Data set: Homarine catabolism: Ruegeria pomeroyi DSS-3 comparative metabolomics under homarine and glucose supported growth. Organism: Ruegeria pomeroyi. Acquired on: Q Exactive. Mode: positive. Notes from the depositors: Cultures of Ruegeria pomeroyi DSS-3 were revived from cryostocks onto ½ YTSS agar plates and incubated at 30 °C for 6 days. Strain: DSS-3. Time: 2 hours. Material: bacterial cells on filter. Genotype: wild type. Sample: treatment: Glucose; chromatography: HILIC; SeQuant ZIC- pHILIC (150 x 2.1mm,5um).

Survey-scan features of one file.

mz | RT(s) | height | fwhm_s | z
204.0868 | 599 | 8.1e4 | 11 | -
386.1322 | 599 | 2.1e4 | 16 | -
112.0761 | 599 | 2.1e4 | 42 | -
294.0325 | 599 | 1.5e4 | 8 | -
105.0696 | 600 | 1.7e4 | 11 | -
397.2696 | 600 | 1.5e4 | 10 | -
469.9384 | 601 | 1.7e4 | 13 | -
143.0815 | 603 | 8.0e4 | 12 | -
263.1238 | 603 | 5.0e4 | 10 | -
122.0814 | 603 | 4.4e4 | 29 | -
226.1802 | 604 | 3.0e4 | 76 | -
384.3585 | 604 | 1.7e4 | 51 | -
478.8653 | 604 | 1.7e4 | 20 | -
322.1067 | 605 | 4.7e4 | 11 | -
270.1185 | 605 | 3.2e4 | 10 | -
159.0765 | 605 | 3.1e4 | 17 | -
182.0481 | 605 | 2.9e4 | 50 | -
474.8938 | 605 | 2.7e4 | 19 | -
134.0966 | 605 | 1.7e4 | 29 | -
141.0005 | 606 | 3.7e4 | 14 | -
400.8875 | 606 | 3.0e4 | 61 | -
158.0813 | 606 | 2.1e4 | 70 | -
266.1000 | 607 | 2.5e4 | 25 | -
274.1873 | 607 | 1.9e4 | 14 | -
275.0738 | 608 | 6.8e4 | 12 | -
810.1335 | 608 | 4.8e4 | 18 | -
128.0569 | 608 | 2.6e4 | 15 | -
146.1176 | 608 | 2.4e4 | 15 | -
188.0320 | 608 | 2.0e4 | 46 | -
160.1333 | 609 | 1.5e5 | 13 | 1
250.0512 | 609 | 8.1e4 | 60 | -
111.0395 | 610 | 1.7e4 | 20 | -
203.0152 | 611 | 4.0e4 | 14 | -
122.0271 | 611 | 2.6e4 | 60 | -
140.0373 | 612 | 3.8e4 | 18 | -
132.0430 | 612 | 3.4e4 | 15 | -
277.1395 | 613 | 1.1e5 | 11 | 1
811.1356 | 614 | 1.5e4 | 26 | -
129.0410 | 615 | 2.5e4 | 14 | -
348.0704 | 615 | 1.6e4 | 19 | -
152.0291 | 616 | 1.0e5 | 15 | -
171.0736 | 616 | 5.8e4 | 12 | -
209.0430 | 616 | 2.6e4 | 25 | -
106.0753 | 616 | 2.5e4 | 54 | -
60.0674 | 616 | 2.3e4 | 15 | -
174.0111 | 617 | 7.7e4 | 15 | -
96.0813 | 617 | 2.1e4 | 47 | -
368.8831 | 617 | 1.8e4 | 42 | -
218.2116 | 617 | 1.6e4 | 45 | -
182.1905 | 617 | 1.6e4 | 50 | -
141.0005 | 618 | 4.3e4 | 21 | -
234.0698 | 618 | 3.0e4 | 10 | -
231.0476 | 618 | 1.6e4 | 11 | -
288.2897 | 618 | 1.6e4 | 49 | -
134.0814 | 619 | 4.3e4 | 17 | -
265.0853 | 619 | 2.8e4 | 12 | -
198.0430 | 619 | 3.2e4 | 13 | -
164.0295 | 620 | 5.5e4 | 12 | -
349.1177 | 620 | 2.4e4 | 17 | -
236.0726 | 622 | 3.1e4 | 55 | -
396.9163 | 622 | 2.5e4 | 37 | -
193.0950 | 622 | 2.1e4 | 36 | -
261.1211 | 623 | 1.1e5 | 59 | -
72.0451 | 623 | 1.5e4 | 60 | -
316.1884 | 624 | 7.7e4 | 59 | -
173.0923 | 624 | 4.1e4 | 11 | -
147.0805 | 624 | 2.1e4 | 48 | -
95.0497 | 624 | 1.8e4 | 37 | -
158.1541 | 625 | 1.6e5 | 40 | -
213.0848 | 625 | 6.6e4 | 10 | -
128.0708 | 625 | 3.9e4 | 16 | -
250.1778 | 625 | 3.3e4 | 56 | -
174.0762 | 626 | 1.1e5 | 11 | -
312.1166 | 626 | 6.4e4 | 11 | -
205.0683 | 626 | 3.2e4 | 14 | -
233.1130 | 627 | 4.1e4 | 12 | -
189.0871 | 627 | 3.4e4 | 12 | -
92.0712 | 627 | 2.8e4 | 39 | -
99.0446 | 627 | 1.5e4 | 47 | -
107.0859 | 627 | 1.5e4 | 57 | -
176.0918 | 628 | 4.3e4 | 55 | -
235.0806 | 629 | 3.3e4 | 58 | -
254.0885 | 630 | 9.6e4 | 11 | -
227.0527 | 630 | 4.9e4 | 11 | -
275.0911 | 630 | 2.3e4 | 33 | -
218.9365 | 630 | 2.0e4 | 58 | -
262.1245 | 630 | 1.9e4 | 53 | -
101.0602 | 630 | 1.6e4 | 29 | -
276.0705 | 631 | 1.5e5 | 11 | 1
294.9726 | 631 | 2.7e4 | 33 | -
292.0442 | 631 | 2.1e4 | 11 | -
233.0633 | 632 | 7.8e4 | 17 | -
191.1107 | 632 | 2.6e4 | 28 | -
159.1574 | 632 | 1.9e4 | 42 | -
360.3236 | 632 | 1.9e4 | 52 | -
217.1072 | 632 | 1.8e4 | 70 | -
278.9032 | 633 | 4.2e4 | 60 | -
146.0813 | 633 | 2.9e4 | 12 | -
128.9537 | 635 | 4.3e4 | 60 | -
397.8944 | 635 | 2.0e4 | 35 | -
399.8914 | 635 | 1.5e4 | 36 | -
301.9774 | 635 | 1.5e4 | 36 | -
337.9277 | 636 | 1.7e4 | 35 | -
181.0309 | 636 | 1.6e4 | 24 | -
261.0583 | 637 | 2.7e4 | 19 | -
317.1919 | 638 | 1.8e4 | 53 | -
309.1294 | 638 | 1.5e4 | 10 | -
352.9092 | 639 | 4.7e4 | 57 | -
259.1289 | 639 | 4.6e4 | 11 | -
139.0504 | 639 | 2.6e4 | 45 | -
123.1170 | 639 | 1.6e4 | 11 | -
415.9050 | 640 | 1.8e4 | 31 | -
278.9950 | 641 | 1.0e5 | 45 | -
202.0337 | 641 | 2.9e4 | 11 | -
105.0679 | 641 | 1.9e4 | 18 | -
180.0517 | 641 | 1.7e4 | 15 | -
271.1402 | 643 | 3.0e4 | 12 | -
199.1695 | 643 | 1.6e4 | 70 | -
197.0086 | 643 | 1.5e4 | 41 | -
62.9825 | 643 | 3.5e4 | 50 | -
279.9954 | 643 | 2.5e4 | 39 | -
353.9080 | 643 | 1.5e4 | 12 | -
365.1056 | 644 | 6.7e4 | 50 | -
356.8805 | 644 | 2.8e4 | 37 | -
338.9618 | 644 | 1.6e4 | 40 | -
263.0739 | 645 | 4.7e4 | 17 | -
87.0559 | 646 | 1.6e5 | 4 | -
60.0582 | 646 | 1.5e5 | 11 | -
117.0662 | 646 | 1.4e5 | 4 | -
102.0666 | 646 | 1.4e5 | 4 | -
141.0739 | 646 | 1.3e5 | 4 | -
124.0871 | 646 | 1.3e5 | 4 | -
117.1138 | 646 | 1.2e5 | 5 | -
115.0869 | 646 | 1.2e5 | 4 | -
117.1026 | 646 | 1.2e5 | 7 | -
140.0819 | 646 | 1.1e5 | 4 | -
127.0868 | 646 | 1.0e5 | 4 | -
153.0904 | 646 | 1.0e5 | 4 | -
126.1028 | 646 | 9.8e4 | 6 | -
113.0713 | 646 | 9.7e4 | 4 | -
99.0922 | 646 | 7.9e4 | 4 | -
76.0764 | 646 | 7.3e4 | 4 | -
122.0716 | 646 | 6.9e4 | 4 | -
142.0976 | 646 | 6.8e4 | 4 | -
131.0816 | 646 | 6.4e4 | 4 | -
91.0508 | 646 | 5.8e4 | 20 | -
146.0925 | 646 | 5.8e4 | 5 | -
100.0510 | 646 | 5.1e4 | 4 | -
136.0870 | 646 | 4.8e4 | 4 | -
156.9907 | 646 | 4.3e4 | 5 | -
119.0825 | 646 | 4.2e4 | 5 | -
128.0820 | 646 | 3.8e4 | 6 | -
137.0823 | 646 | 3.7e4 | 6 | -
222.0974 | 646 | 3.7e4 | 11 | -
113.1077 | 646 | 3.1e4 | 5 | -
156.0769 | 646 | 2.9e4 | 4 | -
152.0820 | 646 | 2.3e4 | 13 | -
367.0941 | 646 | 2.3e4 | 40 | -
259.9506 | 646 | 2.0e4 | 39 | -
118.0622 | 646 | 1.8e4 | 7 | -
300.9769 | 647 | 6.5e4 | 38 | -
375.9126 | 647 | 2.8e4 | 33 | -
245.0786 | 647 | 1.8e4 | 36 | -
201.1963 | 647 | 1.7e4 | 25 | -
256.0794 | 647 | 1.6e4 | 7 | -
152.1071 | 647 | 1.5e4 | 18 | -
274.9318 | 648 | 2.8e4 | 30 | -
84.9119 | 648 | 1.7e4 | 52 | -
277.0961 | 649 | 1.9e4 | 58 | -
234.0972 | 649 | 1.8e4 | 13 | -
203.0528 | 649 | 1.5e4 | 25 | -
140.0374 | 650 | 4.3e4 | 40 | -
277.1394 | 650 | 2.6e4 | 13 | -
280.9924 | 650 | 2.2e4 | 34 | -
212.0740 | 650 | 1.5e4 | 8 | -
355.0740 | 652 | 5.4e4 | 22 | -
122.0066 | 652 | 5.0e4 | 59 | -
174.0874 | 652 | 3.7e4 | 16 | -
311.1236 | 652 | 2.0e4 | 11 | -
416.8473 | 652 | 1.7e4 | 53 | -
103.9561 | 652 | 1.5e4 | 56 | -
105.0428 | 653 | 9.5e4 | 56 | -
163.0329 | 653 | 2.3e4 | 32 | -
179.1261 | 653 | 2.0e4 | 82 | -
96.0562 | 653 | 1.9e4 | 53 | -
143.0485 | 654 | 3.0e4 | 47 | -
109.1016 | 654 | 1.8e4 | 55 | -
272.1428 | 654 | 1.8e4 | 34 | -
136.9710 | 654 | 1.7e4 | 16 | -
509.0101 | 654 | 1.5e4 | 7 | -
63.0642 | 655 | 3.0e4 | 57 | -
137.9839 | 655 | 2.1e4 | 35 | -
243.2068 | 655 | 1.9e4 | 15 | -
162.1106 | 655 | 1.7e4 | 19 | -
166.0710 | 656 | 2.6e4 | 12 | -
173.1286 | 656 | 1.9e4 | 8 | -
420.3318 | 656 | 1.6e4 | 6 | -
352.2594 | 656 | 1.6e4 | 61 | -
224.0998 | 656 | 1.6e4 | 9 | -
156.1384 | 656 | 1.5e4 | 23 | -
416.0509 | 657 | 2.6e4 | 6 | -
191.1279 | 657 | 2.3e4 | 20 | -
166.0499 | 657 | 1.6e4 | 8 | -
94.5472 | 659 | 3.1e4 | 10 | -
167.0678 | 659 | 2.5e4 | 12 | -
120.0913 | 659 | 2.5e4 | 7 | -
258.0935 | 660 | 4.0e4 | 9 | -
102.0343 | 660 | 3.7e4 | 11 | -
286.2488 | 660 | 2.6e4 | 7 | -
112.0397 | 660 | 5.4e4 | 13 | -
193.0586 | 660 | 3.9e4 | 8 | -
194.0775 | 660 | 3.2e4 | 10 | -
364.9932 | 660 | 3.1e4 | 13 | -
256.2636 | 660 | 3.0e4 | 6 | -
370.0524 | 660 | 2.7e4 | 9 | -
152.0318 | 662 | 1.2e5 | 11 | -
315.1271 | 662 | 1.1e5 | 8 | -
205.1295 | 662 | 6.8e4 | 10 | -
331.0923 | 662 | 6.2e4 | 7 | -
122.5474 | 662 | 5.4e4 | 14 | -
132.0567 | 662 | 4.1e4 | 14 | -
207.0144 | 662 | 3.8e4 | 12 | -
227.2394 | 662 | 3.8e4 | 13 | -
238.1227 | 662 | 3.2e4 | 12 | -
267.0765 | 662 | 2.9e4 | 11 | -
168.0323 | 662 | 2.2e4 | 9 | -
131.0817 | 662 | 9.5e4 | 12 | -
337.0969 | 662 | 9.2e4 | 10 | -
261.1125 | 662 | 7.4e4 | 7 | -
147.5396 | 662 | 5.0e4 | 16 | -
251.0697 | 662 | 5.0e4 | 12 | -
146.6154 | 662 | 4.9e4 | 15 | -
209.0385 | 662 | 4.8e4 | 11 | -
129.6666 | 662 | 3.9e4 | 8 | -
155.0427 | 662 | 2.9e4 | 19 | -
315.1150 | 663 | 1.5e5 | 10 | -
133.0609 | 663 | 1.3e5 | 7 | -
293.1455 | 663 | 7.9e4 | 10 | -
61.0485 | 663 | 6.3e4 | 35 | -
337.1088 | 663 | 4.6e4 | 8 | -
163.0754 | 663 | 4.3e4 | 11 | -
210.0724 | 664 | 1.6e5 | 14 | -
81.0454 | 664 | 1.4e5 | 314 | -
72.0815 | 664 | 1.0e5 | 19 | -
251.0990 | 664 | 7.9e4 | 11 | -
197.0964 | 664 | 7.4e4 | 9 | -
112.0621 | 664 | 6.6e4 | 6 | -
161.1286 | 664 | 5.0e4 | 15 | -
171.0512 | 664 | 4.3e4 | 13 | -
85.0419 | 664 | 3.8e4 | 9 | -
67.0424 | 664 | 2.8e4 | 21 | -
82.0144 | 665 | 6.6e4 | 69 | -
149.0832 | 665 | 5.2e4 | 10 | -
130.0773 | 665 | 3.2e4 | 5 | -
355.0605 | 666 | 6.5e4 | 9 | -
95.0444 | 666 | 4.8e4 | 31 | -
102.0748 | 666 | 4.1e4 | 12 | -
245.0957 | 666 | 3.5e4 | 13 | -
453.0151 | 667 | 6.8e4 | 24 | -
62.9825 | 667 | 3.9e4 | 25 | -
367.0939 | 667 | 3.1e4 | 5 | -
73.0655 | 667 | 2.4e4 | 12 | -
133.0609 | 668 | 1.1e5 | 7 | -
141.0471 | 668 | 6.0e4 | 24 | -
116.0458 | 668 | 2.5e4 | 4 | -
179.1258 | 668 | 2.0e4 | 9 | -
768.1230 | 668 | 2.0e4 | 6 | -
278.9032 | 668 | 1.8e4 | 5 | -
278.9950 | 669 | 7.1e4 | 10 | -
182.1307 | 669 | 5.5e4 | 25 | -
416.0514 | 669 | 3.6e4 | 11 | -
370.0523 | 669 | 3.0e4 | 7 | -
300.9768 | 669 | 2.7e4 | 7 | -
222.1124 | 669 | 2.1e4 | 4 | -
182.0482 | 670 | 2.8e4 | 6 | -
261.1211 | 671 | 6.8e4 | 10 | -
426.0474 | 671 | 4.0e4 | 12 | -
236.0724 | 671 | 2.8e4 | 7 | -
243.0477 | 671 | 2.5e4 | 7 | -
198.1853 | 671 | 1.7e4 | 4 | -
686.0988 | 672 | 8.8e4 | 14 | 1
295.0959 | 672 | 5.4e4 | 11 | -
140.0374 | 672 | 4.1e4 | 12 | -
217.0821 | 672 | 3.6e4 | 11 | -
240.1424 | 672 | 2.3e4 | 6 | -
94.0657 | 673 | 1.1e5 | 39 | -
244.0929 | 673 | 8.5e4 | 11 | -
122.0271 | 673 | 3.7e4 | 9 | -
140.0569 | 673 | 2.5e4 | 6 | -
164.1362 | 673 | 1.9e4 | 6 | -
182.0776 | 674 | 1.0e5 | 35 | -
124.0439 | 674 | 7.5e4 | 13 | -
250.1781 | 674 | 2.2e4 | 7 | -
211.1694 | 674 | 1.8e4 | 6 | -
313.1434 | 675 | 4.7e4 | 96 | -
114.5586 | 675 | 4.6e4 | 27 | -
182.0236 | 675 | 2.6e4 | 6 | -
192.0618 | 675 | 2.4e4 | 8 | -
256.2636 | 675 | 3.0e4 | 8 | -
250.0510 | 676 | 7.8e4 | 13 | -
332.5620 | 676 | 6.5e4 | 15 | -
94.5464 | 676 | 4.9e4 | 5 | -
352.9095 | 676 | 2.9e4 | 7 | -
100.1126 | 677 | 1.6e5 | 81 | -
90.0919 | 677 | 1.6e5 | 7 | -
103.0509 | 677 | 1.6e5 | 5 | -
136.0619 | 677 | 1.5e5 | 29 | -
165.0707 | 677 | 1.2e5 | 30 | -
118.1230 | 677 | 1.1e5 | 7 | -
152.0474 | 677 | 1.1e5 | 15 | -
195.1237 | 677 | 9.9e4 | 6 | -
112.0509 | 677 | 8.9e4 | 13 | -
164.1010 | 677 | 7.7e4 | 26 | -
151.0354 | 677 | 7.7e4 | 19 | -
230.2479 | 677 | 7.6e4 | 6 | -
113.0462 | 677 | 7.3e4 | 4 | -
396.3950 | 677 | 6.7e4 | 5 | -
232.1194 | 677 | 6.4e4 | 4 | -
152.1009 | 677 | 6.1e4 | 21 | -
252.1442 | 677 | 5.9e4 | 22 | -
93.0453 | 677 | 5.7e4 | 8 | -
111.0669 | 677 | 5.7e4 | 4 | -
270.1485 | 677 | 4.0e4 | 5 | -
102.0343 | 678 | 6.0e4 | 5 | -
386.0684 | 678 | 3.5e4 | 8 | -
349.0739 | 679 | 4.0e4 | 19 | -
346.0469 | 680 | 1.6e5 | 12 | -
75.1005 | 680 | 6.2e4 | 10 | -
105.0451 | 680 | 4.5e4 | 74 | -
317.0950 | 681 | 1.0e5 | 11 | -
186.0165 | 681 | 5.0e4 | 9 | -
306.0752 | 682 | 1.6e5 | 19 | -
93.0219 | 682 | 9.5e4 | 12 | -
352.0577 | 682 | 8.9e4 | 20 | -
242.0788 | 682 | 8.5e4 | 7 | -
147.9666 | 683 | 8.8e4 | 8 | -
147.0918 | 683 | 7.9e4 | 11 | -
369.0050 | 684 | 1.6e5 | 17 | -
323.1017 | 684 | 7.6e4 | 8 | -
100.0762 | 685 | 1.3e5 | 99 | -
216.0857 | 685 | 1.2e5 | 25 | -
227.0338 | 686 | 1.6e5 | 21 | -
371.0032 | 687 | 8.1e4 | 16 | -
516.0582 | 688 | 8.6e4 | 10 | -
325.9969 | 689 | 1.0e5 | 18 | -
145.9854 | 689 | 8.2e4 | 12 | -
177.0620 | 689 | 1.3e5 | 15 | -
158.0271 | 689 | 1.1e5 | 16 | -
319.0803 | 690 | 1.6e5 | 18 | -
148.1079 | 690 | 8.9e4 | 11 | -
227.2369 | 691 | 1.5e5 | 16 | -
107.0608 | 692 | 1.6e5 | 16 | -
480.1138 | 692 | 1.6e5 | 13 | -
217.1295 | 692 | 8.8e4 | 9 | -
254.0806 | 693 | 1.2e5 | 18 | -
91.0296 | 693 | 8.5e4 | 38 | -
72.0815 | 693 | 7.3e4 | 13 | -
148.1555 | 694 | 1.5e5 | 17 | -
79.0423 | 694 | 8.4e4 | 8 | -
268.0605 | 695 | 1.4e5 | 24 | -
339.0772 | 697 | 1.0e5 | 14 | -
138.0914 | 697 | 9.2e4 | 80 | -
249.1082 | 698 | 1.1e5 | 7 | -
441.2598 | 698 | 8.0e4 | 5 | -
202.0712 | 699 | 9.6e4 | 8 | -
317.0952 | 700 | 1.3e5 | 9 | -
164.1435 | 700 | 9.6e4 | 38 | -
152.0474 | 700 | 8.8e4 | 6 | -
186.0166 | 700 | 7.0e4 | 7 | -
147.0918 | 700 | 6.6e4 | 27 | -
229.0671 | 700 | 5.5e4 | 6 | -
207.9986 | 700 | 5.3e4 | 7 | -
340.0672 | 700 | 5.2e4 | 8 | -
391.2843 | 700 | 5.0e4 | 23 | -
105.0448 | 700 | 4.4e4 | 8 | -
486.1188 | 701 | 6.5e4 | 5 | -
248.0198 | 701 | 6.3e4 | 4 | -
60.0674 | 701 | 5.2e4 | 5 | -
361.0475 | 701 | 3.9e4 | 6 | -
248.1130 | 702 | 1.2e5 | 8 | -
384.1153 | 702 | 5.6e4 | 9 | -
241.1547 | 702 | 4.9e4 | 37 | -
664.1165 | 702 | 3.3e4 | 14 | -
91.0546 | 702 | 2.6e4 | 4 | -
502.2172 | 703 | 1.2e5 | 14 | -
250.0511 | 703 | 6.6e4 | 22 | -
233.0385 | 703 | 6.4e4 | 12 | -
245.1135 | 703 | 1.8e4 | 8 | -
95.0245 | 704 | 1.2e5 | 74 | -
72.0452 | 704 | 5.5e4 | 13 | -
229.1992 | 704 | 4.6e4 | 9 | -
343.9952 | 704 | 2.7e4 | 7 | -
153.0739 | 704 | 1.8e4 | 38 | -
546.1809 | 705 | 2.9e4 | 7 | -
116.1073 | 705 | 2.9e4 | 5 | -
365.9772 | 705 | 2.4e4 | 12 | -
124.1004 | 705 | 1.5e4 | 6 | -
313.1435 | 705 | 4.2e4 | 296 | -
158.1541 | 705 | 3.1e4 | 32 | -
106.0530 | 705 | 2.4e4 | 35 | -
